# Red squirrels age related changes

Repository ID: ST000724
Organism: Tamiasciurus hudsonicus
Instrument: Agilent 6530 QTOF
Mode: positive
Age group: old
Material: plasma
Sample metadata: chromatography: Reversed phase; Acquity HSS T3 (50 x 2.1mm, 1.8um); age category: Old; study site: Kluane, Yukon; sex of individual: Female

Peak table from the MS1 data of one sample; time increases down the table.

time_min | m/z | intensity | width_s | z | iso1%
23.46 | 871.583 | 3.5e3 | 20 | - | -
23.47 | 760.571 | 6.7e3 | 5 | 1 | 55
23.47 | 790.570 | 5.2e3 | 5 | - | -
23.47 | 875.594 | 5.2e3 | 8 | - | -
23.47 | 441.778 | 4.3e3 | 6 | - | -
23.47 | 849.045 | 3.8e3 | 9 | 1 | 85
23.47 | 449.764 | 3.5e3 | 14 | 1 | 48
23.47 | 439.763 | 3.4e3 | 3 | 2 | 67
23.48 | 423.323 | 1.0e4 | 3 | - | -
23.48 | 778.578 | 6.7e3 | 9 | - | -
23.48 | 383.331 | 4.9e3 | 4 | - | -
23.48 | 449.264 | 3.4e3 | 6 | - | -
23.48 | 426.751 | 3.2e3 | 7 | 2 | 69
23.48 | 418.759 | 1.8e4 | 6 | 2 | 55
23.48 | 832.591 | 1.1e4 | 12 | - | -
23.48 | 430.771 | 9.4e3 | 6 | 2 | 48
23.48 | 441.291 | 4.7e3 | 5 | - | -
23.49 | 827.039 | 8.8e3 | 7 | - | -
23.49 | 733.543 | 6.2e3 | 3 | 1 | 52
23.49 | 671.571 | 5.3e3 | 5 | 1 | 46
23.49 | 678.469 | 4.7e3 | 5 | 1 | 47
23.49 | 188.630 | 4.4e3 | 3 | - | -
23.49 | 594.446 | 3.6e3 | 4 | 1 | 44
23.49 | 756.536 | 3.3e3 | 8 | - | -
23.50 | 669.554 | 7.9e3 | 7 | - | -
23.50 | 689.517 | 5.8e3 | 3 | 1 | 51
23.50 | 415.357 | 5.1e3 | 5 | 1 | 41
23.50 | 855.573 | 5.0e3 | 6 | - | -
23.50 | 716.487 | 4.5e3 | 4 | - | -
23.50 | 168.117 | 4.1e3 | 3 | - | -
23.52 | 399.326 | 1.2e4 | 3 | 1 | 35
23.52 | 645.490 | 5.5e3 | 3 | 1 | 45
23.52 | 828.044 | 4.5e3 | 11 | - | -
23.52 | 943.527 | 3.8e3 | 12 | - | -
23.53 | 846.606 | 1.8e4 | 4 | 1 | 48
23.53 | 406.759 | 1.3e4 | 6 | 1 | 18
23.53 | 868.593 | 9.4e3 | 11 | 1 | 53
23.53 | 878.722 | 3.9e3 | 9 | - | -
23.53 | 816.041 | 3.4e3 | 13 | - | -
23.53 | 762.576 | 4.3e3 | 5 | - | -
23.53 | 557.439 | 3.8e3 | 3 | - | -
23.53 | 437.755 | 3.7e3 | 7 | 1 | 43
23.53 | 353.162 | 3.6e3 | 10 | - | -
23.54 | 852.571 | 1.0e4 | 11 | 1 | 62
23.54 | 629.453 | 3.8e3 | 6 | 2 | 87
23.54 | 718.546 | 3.2e3 | 4 | - | -
23.55 | 717.554 | 6.4e3 | 4 | - | -
23.55 | 910.577 | 3.3e3 | 10 | - | -
23.56 | 829.572 | 1.1e4 | 8 | - | -
23.56 | 673.501 | 6.0e3 | 10 | 1 | 43
23.56 | 429.267 | 5.9e3 | 10 | - | -
23.56 | 429.763 | 4.8e3 | 9 | - | -
23.56 | 645.475 | 4.1e3 | 4 | - | -
23.57 | 392.796 | 5.9e3 | 6 | 2 | 61
23.57 | 833.575 | 4.7e3 | 6 | - | -
23.57 | 813.565 | 4.4e3 | 19 | 2 | 53
23.58 | 790.573 | 4.4e3 | 15 | - | -
23.58 | 412.764 | 3.3e3 | 9 | - | -
23.58 | 821.566 | 2.0e4 | 5 | - | -
23.58 | 808.555 | 1.9e4 | 13 | 1 | 47
23.58 | 830.056 | 6.8e3 | 7 | 1 | 79
23.58 | 897.524 | 5.4e3 | 5 | - | -
23.59 | 421.768 | 1.0e4 | 6 | - | -
23.59 | 822.063 | 8.6e3 | 5 | - | -
23.60 | 808.049 | 4.8e3 | 6 | - | -
23.60 | 422.264 | 4.1e3 | 3 | 2 | 77
23.61 | 445.367 | 9.2e3 | 3 | 1 | 35
23.61 | 485.360 | 8.6e3 | 4 | 1 | 34
23.61 | 815.050 | 3.6e3 | 8 | - | -
23.62 | 828.581 | 1.3e4 | 8 | - | -
23.62 | 428.264 | 9.2e3 | 6 | - | -
23.62 | 829.053 | 6.9e3 | 10 | - | -
23.62 | 807.558 | 6.1e3 | 16 | - | -
23.62 | 836.043 | 4.3e3 | 4 | - | -
23.62 | 838.045 | 3.9e3 | 16 | - | -
23.63 | 882.574 | 4.1e3 | 3 | - | -
23.63 | 901.525 | 3.3e3 | 10 | - | -
23.63 | 367.335 | 8.1e3 | 4 | 1 | 32
23.63 | 407.262 | 6.8e3 | 6 | 2 | 39
23.63 | 621.945 | 4.1e3 | 4 | 2 | 84
23.63 | 487.314 | 3.5e3 | 3 | - | -
23.64 | 758.562 | 1.0e4 | 6 | 1 | 56
23.64 | 780.546 | 5.9e3 | 5 | 1 | 58
23.64 | 851.575 | 5.3e3 | 12 | - | -
23.64 | 403.356 | 4.5e3 | 4 | 1 | 39
23.64 | 876.562 | 4.2e3 | 7 | - | -
23.65 | 631.487 | 4.8e3 | 3 | - | -
23.65 | 620.940 | 3.9e3 | 4 | - | -
23.65 | 658.472 | 3.7e3 | 6 | 2 | 75
23.66 | 697.525 | 8.2e3 | 4 | 1 | 41
23.66 | 806.564 | 7.3e3 | 3 | - | -
23.66 | 847.597 | 5.6e3 | 3 | - | -
23.67 | 705.553 | 5.9e3 | 3 | 1 | 50
23.67 | 357.247 | 3.2e3 | 4 | - | -
23.68 | 400.794 | 1.4e4 | 4 | 2 | 53
23.68 | 441.272 | 6.1e3 | 3 | - | -
23.68 | 928.537 | 5.4e3 | 13 | - | -
23.69 | 835.574 | 4.2e3 | 15 | - | -
23.70 | 854.586 | 1.3e4 | 13 | 1 | 56
23.70 | 807.040 | 3.6e3 | 8 | - | -
23.71 | 608.465 | 1.8e4 | 4 | 1 | 37
23.71 | 834.588 | 7.2e3 | 15 | - | -
23.71 | 630.448 | 5.2e3 | 4 | - | -
23.71 | 902.522 | 4.3e3 | 9 | - | -
23.72 | 902.511 | 4.0e3 | 9 | 1 | 66
23.73 | 829.586 | 1.1e4 | 10 | - | -
23.73 | 441.770 | 4.9e3 | 11 | 2 | 57
23.73 | 842.052 | 3.4e3 | 16 | - | -
23.73 | 851.594 | 6.2e3 | 15 | - | -
23.73 | 831.568 | 4.6e3 | 4 | - | -
23.73 | 882.546 | 3.4e3 | 5 | - | -
23.74 | 821.580 | 1.2e4 | 6 | - | -
23.74 | 698.487 | 3.5e3 | 6 | 2 | 82
23.75 | 846.576 | 1.9e4 | 11 | 1 | 52
23.75 | 431.768 | 3.4e3 | 10 | 2 | 49
23.76 | 723.542 | 1.7e4 | 3 | 1 | 48
23.76 | 421.774 | 4.5e3 | 10 | - | -
23.77 | 370.258 | 6.8e3 | 3 | 2 | 51
23.77 | 497.364 | 4.8e3 | 5 | 1 | 35
23.77 | 770.039 | 4.3e3 | 4 | 2 | 107
23.77 | 641.407 | 3.6e3 | 5 | 1 | 46
23.78 | 351.147 | 1.3e4 | 11 | - | -
23.78 | 428.756 | 7.0e3 | 10 | 2 | 52
23.78 | 507.364 | 6.9e3 | 11 | - | -
23.78 | 821.054 | 6.1e3 | 11 | 1 | 53
23.78 | 429.756 | 3.6e3 | 11 | 2 | 47
23.78 | 819.556 | 2.1e4 | 10 | 2 | 101
23.78 | 829.039 | 7.6e3 | 10 | 1 | 68
23.78 | 353.145 | 6.0e3 | 4 | 1 | 22
23.79 | 292.122 | 4.5e3 | 5 | 2 | 39
23.79 | 422.774 | 4.3e3 | 8 | - | -
23.79 | 403.358 | 4.1e3 | 4 | 1 | 31
23.79 | 941.513 | 3.6e3 | 11 | - | -
23.80 | 385.347 | 1.9e4 | 3 | 1 | 31
23.80 | 927.533 | 8.0e3 | 13 | - | -
23.80 | 367.336 | 4.4e3 | 5 | 1 | 34
23.81 | 743.564 | 8.2e3 | 4 | 1 | 54
23.81 | 890.557 | 4.8e3 | 14 | - | -
23.81 | 731.566 | 4.4e3 | 3 | - | -
23.81 | 780.540 | 3.8e3 | 7 | - | -
23.82 | 99.969 | 1.2e4 | 24 | - | -
23.82 | 884.552 | 4.6e3 | 5 | - | -
23.83 | 672.492 | 7.4e3 | 5 | 1 | 54
23.83 | 101.965 | 5.1e3 | 18 | - | -
23.83 | 880.538 | 4.4e3 | 10 | - | -
23.83 | 882.559 | 3.9e3 | 8 | - | -
23.83 | 631.490 | 3.8e3 | 5 | 1 | 36
23.83 | 145.955 | 1.4e4 | 19 | 1 | 10
23.83 | 820.556 | 9.4e3 | 4 | - | -
23.83 | 407.766 | 7.9e3 | 4 | 2 | 44
23.83 | 790.579 | 5.2e3 | 4 | - | -
23.83 | 677.556 | 3.5e3 | 3 | - | -
23.83 | 478.330 | 3.2e3 | 4 | - | -
23.83 | 872.591 | 3.2e3 | 7 | - | -
23.84 | 830.615 | 1.3e4 | 5 | - | -
23.84 | 852.597 | 1.1e4 | 6 | - | -
23.84 | 140.995 | 1.1e4 | 24 | - | -
23.84 | 173.961 | 6.2e3 | 23 | - | -
23.84 | 169.983 | 4.8e3 | 8 | - | -
23.84 | 174.958 | 4.3e3 | 7 | - | -
23.84 | 813.584 | 4.1e3 | 17 | - | -
23.85 | 788.593 | 2.1e4 | 8 | 1 | 52
23.85 | 810.580 | 1.7e4 | 7 | 1 | 52
23.85 | 653.475 | 9.3e3 | 6 | 1 | 45
23.85 | 116.986 | 4.2e3 | 8 | - | -
23.85 | 806.573 | 3.9e3 | 12 | - | -
23.85 | 855.729 | 3.2e3 | 7 | 1 | 70
23.86 | 141.959 | 8.4e3 | 25 | - | -
23.86 | 847.593 | 7.3e3 | 4 | - | -
23.86 | 728.544 | 4.6e3 | 4 | 1 | 48
23.87 | 364.257 | 1.4e4 | 4 | 2 | 44
23.87 | 453.335 | 9.8e3 | 5 | 1 | 31
23.87 | 741.549 | 5.7e3 | 4 | - | -
23.87 | 142.990 | 4.5e3 | 18 | - | -
23.87 | 393.758 | 3.9e3 | 3 | - | -
23.88 | 669.559 | 2.0e4 | 6 | 1 | 55
23.88 | 877.724 | 1.7e4 | 6 | 1 | 65
23.88 | 719.569 | 1.7e4 | 4 | 1 | 45
23.88 | 879.738 | 1.5e4 | 7 | 1 | 57
23.88 | 432.774 | 5.5e3 | 5 | 2 | 55
23.88 | 481.368 | 5.2e3 | 3 | - | -
23.88 | 837.572 | 5.1e3 | 10 | - | -
23.88 | 182.969 | 4.9e3 | 23 | - | -
23.88 | 159.982 | 4.6e3 | 18 | - | -
23.88 | 785.545 | 3.8e3 | 3 | - | -
23.88 | 645.471 | 3.8e3 | 4 | 1 | 46
23.88 | 728.001 | 3.3e3 | 6 | - | -
23.88 | 369.352 | 1.2e4 | 20 | 1 | 33
23.88 | 657.506 | 1.1e4 | 5 | 1 | 40
23.88 | 127.957 | 8.0e3 | 18 | - | -
23.88 | 762.564 | 4.6e3 | 5 | - | -
23.88 | 790.572 | 4.1e3 | 13 | - | -
23.88 | 421.277 | 3.6e3 | 6 | - | -
23.89 | 675.517 | 4.8e3 | 6 | - | -
23.89 | 189.638 | 4.4e3 | 3 | - | -
23.89 | 761.571 | 3.3e3 | 6 | - | -
23.90 | 293.179 | 1.8e4 | 5 | 2 | 37
23.90 | 585.360 | 1.2e4 | 3 | 1 | 36
23.90 | 979.680 | 4.3e3 | 8 | 1 | 62
23.90 | 693.966 | 4.1e3 | 3 | 2 | 66
23.90 | 323.679 | 3.5e3 | 3 | - | -
23.91 | 592.461 | 1.9e4 | 3 | 1 | 36
23.91 | 839.567 | 1.7e4 | 3 | 2 | 92
23.91 | 620.491 | 1.3e4 | 3 | 1 | 42
23.91 | 849.057 | 1.1e4 | 3 | 1 | 76
23.91 | 566.875 | 8.3e3 | 3 | - | -
23.91 | 578.452 | 8.3e3 | 4 | - | -
23.91 | 649.330 | 6.7e3 | 4 | - | -
23.91 | 322.679 | 6.3e3 | 3 | 2 | 37
23.91 | 575.361 | 6.1e3 | 3 | 2 | 62
23.91 | 754.536 | 5.5e3 | 5 | 1 | 63
23.91 | 434.142 | 4.3e3 | 4 | 1 | 36
23.91 | 74.097 | 4.0e3 | 3 | - | -
23.91 | 967.162 | 3.9e3 | 3 | 2 | 117
23.91 | 651.327 | 3.6e3 | 4 | 1 | 48
23.91 | 579.448 | 3.6e3 | 2 | - | -
23.92 | 770.534 | 4.5e3 | 3 | 1 | 54
23.92 | 959.680 | 4.1e3 | 8 | - | -
23.92 | 379.215 | 3.5e3 | 3 | - | -
23.92 | 688.333 | 3.5e3 | 3 | - | -
23.92 | 853.583 | 3.4e3 | 5 | - | -
23.92 | 848.053 | 3.3e3 | 4 | - | -
23.92 | 622.475 | 3.2e3 | 3 | - | -
23.93 | 833.066 | 1.5e4 | 3 | 2 | 78
23.93 | 842.058 | 8.2e3 | 3 | - | -
23.93 | 834.063 | 7.8e3 | 4 | 1 | 37
23.93 | 959.162 | 3.3e3 | 4 | - | -
23.93 | 958.679 | 3.3e3 | 4 | - | -
23.93 | 960.159 | 3.3e3 | 4 | 2 | 111
23.93 | 843.049 | 3.2e3 | 17 | - | -
23.93 | 824.074 | 2.0e4 | 4 | 1 | 68
23.93 | 577.469 | 9.4e3 | 6 | - | -
23.93 | 672.336 | 6.9e3 | 4 | 1 | 53
23.93 | 963.671 | 3.6e3 | 4 | 2 | 68
23.94 | 951.168 | 7.6e3 | 3 | 2 | 109
23.94 | 567.866 | 4.0e3 | 4 | 1 | 51
23.95 | 558.376 | 1.2e4 | 4 | 2 | 63
23.95 | 559.371 | 8.6e3 | 4 | 2 | 55
23.95 | 626.330 | 4.9e3 | 6 | - | -
23.96 | 550.881 | 7.6e3 | 3 | 2 | 58
23.96 | 752.519 | 6.5e3 | 6 | 1 | 54
23.96 | 562.450 | 4.0e3 | 5 | 1 | 57
23.96 | 745.566 | 3.9e3 | 3 | - | -
23.96 | 431.353 | 3.5e3 | 4 | - | -
23.97 | 983.722 | 1.6e4 | 7 | 1 | 69
23.97 | 633.334 | 8.9e3 | 5 | 1 | 40
23.97 | 314.681 | 6.6e3 | 5 | 2 | 36
23.97 | 615.360 | 6.3e3 | 5 | 1 | 48
23.97 | 315.679 | 4.2e3 | 4 | - | -
23.97 | 631.343 | 3.9e3 | 5 | - | -
23.97 | 812.594 | 3.8e3 | 3 | - | -
23.98 | 752.526 | 6.6e3 | 8 | 1 | 53
23.98 | 742.541 | 4.6e3 | 10 | - | -
23.98 | 590.477 | 4.3e3 | 6 | 1 | 38
23.98 | 750.558 | 4.2e3 | 5 | 1 | 66
23.98 | 453.334 | 3.5e3 | 5 | - | -
23.98 | 700.563 | 3.4e3 | 3 | - | -
23.98 | 715.573 | 9.1e3 | 4 | 1 | 44
23.98 | 784.579 | 5.6e3 | 6 | - | -
23.99 | 814.591 | 1.6e4 | 13 | 1 | 55
23.99 | 841.584 | 4.3e3 | 4 | - | -
23.99 | 423.324 | 4.3e3 | 4 | - | -
24.00 | 127.957 | 8.3e3 | 8 | - | -
24.00 | 673.503 | 8.1e3 | 5 | 1 | 47
24.01 | 836.577 | 8.1e3 | 4 | - | -
24.01 | 831.603 | 8.0e3 | 5 | - | -
24.01 | 810.570 | 5.1e3 | 5 | 1 | 71
24.01 | 859.611 | 4.8e3 | 14 | - | -
24.01 | 957.691 | 4.4e3 | 12 | - | -
24.02 | 852.597 | 8.1e3 | 6 | 1 | 61
24.02 | 981.695 | 4.0e3 | 6 | 1 | 74
24.02 | 882.556 | 3.6e3 | 5 | 1 | 84
24.02 | 785.575 | 3.2e3 | 3 | - | -
24.03 | 901.724 | 1.9e4 | 5 | 1 | 62
24.03 | 669.558 | 1.7e4 | 5 | 1 | 49
24.03 | 369.352 | 1.1e4 | 7 | 1 | 32
24.03 | 671.568 | 9.0e3 | 3 | - | -
24.03 | 805.593 | 6.5e3 | 5 | - | -
24.03 | 101.965 | 5.5e3 | 7 | - | -
24.03 | 174.958 | 5.4e3 | 6 | - | -
24.03 | 182.969 | 5.2e3 | 7 | - | -
24.03 | 929.548 | 4.2e3 | 4 | 1 | 78
24.03 | 796.545 | 4.2e3 | 6 | 1 | 69
24.03 | 633.506 | 3.8e3 | 4 | - | -
24.03 | 126.987 | 3.2e3 | 7 | - | -
24.03 | 420.775 | 2.0e4 | 4 | 2 | 53
24.03 | 827.615 | 1.9e4 | 4 | - | -
24.03 | 145.955 | 1.6e4 | 7 | - | -
24.03 | 655.491 | 1.5e4 | 4 | 1 | 42
24.03 | 99.969 | 1.4e4 | 7 | - | -
24.03 | 877.722 | 1.3e4 | 5 | 1 | 61
24.03 | 879.737 | 1.1e4 | 5 | 1 | 56
24.03 | 629.476 | 8.2e3 | 5 | 1 | 48
24.03 | 506.362 | 6.5e3 | 4 | 1 | 41
24.03 | 735.567 | 4.3e3 | 3 | - | -
24.03 | 353.162 | 3.6e3 | 4 | - | -
24.03 | 429.762 | 3.5e3 | 5 | 2 | 42
24.04 | 850.594 | 1.8e4 | 5 | 1 | 49
24.04 | 849.600 | 1.0e4 | 3 | - | -
24.04 | 857.606 | 5.6e3 | 3 | - | -
24.04 | 866.574 | 3.9e3 | 6 | - | -
24.04 | 718.538 | 3.8e3 | 4 | - | -
24.04 | 972.689 | 3.7e3 | 6 | 1 | 81
24.05 | 808.581 | 1.2e4 | 6 | 1 | 56
24.05 | 691.572 | 5.2e3 | 3 | 1 | 44
24.05 | 785.556 | 3.2e3 | 3 | - | -
24.07 | 399.762 | 3.9e3 | 7 | - | -
24.07 | 749.032 | 3.2e3 | 6 | 2 | 100
24.08 | 759.549 | 3.3e3 | 6 | - | -
24.08 | 776.578 | 1.4e4 | 6 | 1 | 47
24.09 | 400.765 | 1.6e4 | 6 | 2 | 50
24.09 | 731.532 | 1.1e4 | 5 | 2 | 77
24.09 | 381.250 | 6.9e3 | 6 | 2 | 39
24.09 | 397.263 | 3.3e3 | 6 | - | -
24.10 | 401.763 | 8.5e3 | 6 | 2 | 46
24.10 | 379.251 | 3.8e3 | 6 | - | -
24.10 | 728.027 | 3.5e3 | 5 | 1 | 65
24.11 | 380.251 | 1.3e4 | 6 | 2 | 47
24.11 | 798.519 | 1.1e4 | 5 | 1 | 63
24.11 | 728.553 | 6.1e3 | 5 | - | -
24.11 | 757.029 | 3.2e3 | 4 | - | -
24.12 | 787.547 | 5.2e3 | 4 | - | -
24.13 | 846.559 | 7.4e3 | 5 | 1 | 68
24.13 | 793.545 | 4.0e3 | 7 | - | -
24.14 | 800.569 | 7.0e3 | 9 | - | -
24.14 | 786.582 | 5.0e3 | 2 | - | -
24.14 | 794.538 | 3.9e3 | 10 | - | -
24.15 | 848.575 | 1.4e4 | 4 | 1 | 56
24.15 | 553.390 | 8.2e3 | 4 | 1 | 32
24.15 | 790.542 | 6.6e3 | 4 | - | -
24.15 | 169.985 | 5.1e3 | 6 | - | -
24.15 | 569.385 | 4.1e3 | 4 | 1 | 36
24.15 | 857.598 | 3.9e3 | 3 | - | -
24.15 | 981.698 | 3.6e3 | 4 | 1 | 64
24.15 | 823.566 | 3.6e3 | 5 | - | -
24.15 | 774.550 | 3.5e3 | 10 | - | -
24.15 | 814.569 | 3.3e3 | 8 | - | -
24.15 | 832.576 | 3.2e3 | 3 | 1 | 69
24.16 | 655.491 | 1.9e4 | 4 | 1 | 50
24.16 | 669.559 | 1.2e4 | 4 | 1 | 53
24.16 | 768.550 | 1.1e4 | 5 | 1 | 50
24.16 | 901.723 | 9.4e3 | 4 | 1 | 64
24.16 | 877.722 | 7.7e3 | 4 | - | -
24.16 | 849.579 | 7.7e3 | 3 | - | -
24.16 | 879.735 | 5.3e3 | 5 | 1 | 68
24.16 | 838.564 | 4.5e3 | 9 | - | -
24.16 | 809.568 | 3.8e3 | 5 | - | -
24.16 | 984.742 | 3.4e3 | 8 | 1 | 83
24.17 | 829.566 | 1.9e4 | 3 | 1 | 39
24.17 | 728.525 | 1.6e4 | 3 | 1 | 46
24.17 | 422.761 | 6.5e3 | 3 | 2 | 56
24.17 | 583.400 | 5.1e3 | 3 | 1 | 34
24.17 | 372.747 | 3.5e3 | 2 | 2 | 56
24.17 | 113.976 | 3.4e3 | 7 | - | -
24.18 | 391.754 | 8.6e3 | 4 | 2 | 48
24.20 | 337.167 | 7.0e3 | 6 | 1 | 25
24.21 | 397.754 | 1.0e4 | 6 | 2 | 46
24.21 | 791.540 | 5.4e3 | 8 | - | -
24.21 | 420.753 | 4.3e3 | 4 | 2 | 53
24.21 | 797.532 | 3.4e3 | 18 | 2 | 81
24.22 | 801.547 | 1.3e4 | 4 | 2 | 87
24.22 | 502.331 | 1.0e4 | 5 | 1 | 32
24.22 | 419.749 | 8.5e3 | 5 | 2 | 56
24.22 | 615.263 | 7.3e3 | 7 | 1 | 47
24.22 | 810.540 | 7.2e3 | 3 | 1 | 65
24.22 | 811.028 | 6.1e3 | 4 | 2 | 77
24.22 | 788.549 | 6.0e3 | 9 | 1 | 58
24.22 | 789.033 | 5.0e3 | 4 | 1 | 35
24.22 | 285.133 | 4.7e3 | 5 | 2 | 43
24.22 | 418.748 | 3.6e3 | 5 | 2 | 60
24.23 | 740.528 | 4.0e3 | 5 | - | -
24.23 | 884.510 | 3.5e3 | 5 | - | -
24.23 | 775.049 | 3.2e3 | 5 | 2 | 133
24.24 | 384.274 | 7.2e3 | 4 | 2 | 54
24.24 | 820.543 | 3.3e3 | 14 | 1 | 71
24.25 | 367.337 | 1.2e4 | 4 | 1 | 31
24.25 | 872.576 | 3.6e3 | 6 | - | -
24.26 | 182.969 | 5.3e3 | 16 | - | -
24.26 | 803.584 | 5.1e3 | 9 | - | -
24.26 | 810.562 | 4.6e3 | 7 | - | -
24.26 | 814.555 | 3.7e3 | 13 | 2 | 52
24.26 | 862.530 | 3.7e3 | 11 | 1 | 68
24.27 | 669.558 | 1.6e4 | 9 | 1 | 44
24.27 | 369.352 | 1.1e4 | 11 | 1 | 33
24.27 | 901.723 | 8.4e3 | 9 | 1 | 64
24.27 | 671.570 | 8.2e3 | 10 | 1 | 41
24.27 | 877.720 | 7.5e3 | 9 | 1 | 67
24.27 | 879.735 | 5.7e3 | 9 | - | -
24.27 | 830.587 | 4.4e3 | 6 | - | -
24.27 | 840.573 | 4.0e3 | 9 | - | -
24.27 | 553.392 | 3.7e3 | 5 | 1 | 39
24.27 | 927.731 | 3.3e3 | 11 | - | -
24.28 | 173.961 | 6.3e3 | 18 | - | -
24.28 | 965.704 | 4.7e3 | 9 | 1 | 67
24.28 | 169.984 | 5.4e3 | 20 | - | -
24.28 | 852.598 | 4.0e3 | 4 | 1 | 81
24.28 | 138.972 | 3.3e3 | 18 | - | -
24.28 | 857.583 | 3.2e3 | 8 | - | -
24.29 | 385.754 | 1.5e4 | 6 | 2 | 48
24.29 | 186.981 | 1.4e4 | 19 | - | -
